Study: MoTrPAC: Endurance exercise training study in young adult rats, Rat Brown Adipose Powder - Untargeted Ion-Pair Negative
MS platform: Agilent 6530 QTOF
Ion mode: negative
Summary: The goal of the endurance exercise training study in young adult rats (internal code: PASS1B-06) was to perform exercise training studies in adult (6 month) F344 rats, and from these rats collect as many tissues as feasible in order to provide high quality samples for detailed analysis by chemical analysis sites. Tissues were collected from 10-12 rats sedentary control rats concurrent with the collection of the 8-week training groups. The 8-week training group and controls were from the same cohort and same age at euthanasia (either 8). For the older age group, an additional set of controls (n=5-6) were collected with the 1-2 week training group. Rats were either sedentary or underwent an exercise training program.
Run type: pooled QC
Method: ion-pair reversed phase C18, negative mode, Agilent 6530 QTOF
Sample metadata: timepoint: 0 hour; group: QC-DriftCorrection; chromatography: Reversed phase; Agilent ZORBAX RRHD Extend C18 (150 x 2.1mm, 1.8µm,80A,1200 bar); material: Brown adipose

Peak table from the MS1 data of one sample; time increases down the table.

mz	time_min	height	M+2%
1056.005	14.31	2.9e3	-
1028.995	14.31	2.8e3	-
975.997	14.31	2.8e3	-
1014.991	14.31	2.8e3	-
962.003	14.31	2.2e3	-
572.287	14.32	5.3e3	-
1170.011	14.32	3.6e3	-
1058.004	14.32	3.4e3	-
1152.009	14.32	3.4e3	-
1030.000	14.32	3.2e3	94
1076.004	14.32	3.2e3	-
1080.991	14.32	3.1e3	-
1162.010	14.32	3.1e3	-
1138.013	14.32	3.0e3	-
992.000	14.32	2.9e3	-
1036.003	14.32	2.9e3	-
1022.002	14.32	2.6e3	-
329.191	14.32	2.6e3	-
969.997	14.32	2.6e3	-
1012.987	14.32	2.5e3	-
971.992	14.32	2.5e3	-
970.988	14.32	2.3e3	-
947.995	14.32	2.3e3	-
266.201	14.34	5.2e3	-
1145.003	14.34	3.9e3	-
1113.001	14.34	3.5e3	-
1070.003	14.34	3.4e3	-
1096.992	14.34	3.4e3	-
1140.007	14.34	3.3e3	-
1144.010	14.34	3.2e3	-
1132.996	14.34	3.2e3	-
1060.000	14.34	3.2e3	-
1178.015	14.34	3.2e3	-
1102.996	14.34	3.1e3	-
987.995	14.34	3.0e3	-
1078.002	14.34	2.9e3	-
527.294	14.34	2.9e3	-
1044.993	14.34	2.8e3	-
938.989	14.34	2.7e3	87
963.995	14.34	2.4e3	-
941.999	14.34	2.4e3	-
918.992	14.34	2.3e3	-
923.990	14.34	2.2e3	-
972.233	14.36	4.7e3	-
744.925	14.36	4.2e3	-
1034.002	14.36	3.9e3	-
1116.997	14.36	3.8e3	-
1120.005	14.36	3.6e3	-
1154.011	14.36	3.5e3	-
1182.011	14.36	3.5e3	-
1158.014	14.36	3.3e3	-
1164.011	14.36	3.3e3	-
1084.004	14.36	3.3e3	-
1048.008	14.36	3.2e3	-
1028.000	14.36	3.2e3	-
1194.014	14.36	3.2e3	-
1054.003	14.36	3.1e3	-
1064.000	14.36	3.1e3	-
989.998	14.36	3.0e3	-
1096.002	14.36	2.9e3	-
1026.999	14.36	2.7e3	-
957.995	14.36	2.7e3	-
1101.000	14.36	2.6e3	-
955.994	14.36	2.5e3	-
1018.993	14.36	2.5e3	-
974.000	14.36	2.4e3	-
978.985	14.36	2.3e3	-
927.991	14.36	2.2e3	-
484.259	14.37	4.2e3	-
1092.008	14.37	3.7e3	-
1106.007	14.37	3.5e3	-
1122.008	14.37	3.5e3	-
1166.010	14.37	3.3e3	-
1088.007	14.37	3.2e3	-
1068.004	14.37	3.1e3	-
1005.997	14.37	3.0e3	-
1074.008	14.37	3.0e3	-
1012.002	14.37	2.7e3	-
1018.003	14.37	2.6e3	-
560.257	14.37	2.5e3	-
1010.994	14.37	2.5e3	-
1000.005	14.37	2.4e3	-
350.111	14.39	1.1e4	-
435.085	14.39	6.2e3	-
520.060	14.39	5.4e3	-
605.032	14.39	4.4e3	-
307.146	14.39	4.2e3	-
774.981	14.39	4.1e3	-
859.964	14.39	3.7e3	-
1102.009	14.39	3.7e3	-
690.007	14.39	3.6e3	-
1094.007	14.39	3.6e3	-
1148.008	14.39	3.4e3	-
1160.011	14.39	3.2e3	-
1112.006	14.39	3.1e3	-
1114.996	14.39	3.1e3	-
538.276	14.39	3.1e3	-
1044.001	14.39	3.1e3	-
1171.005	14.39	2.9e3	-
960.001	14.39	2.7e3	-
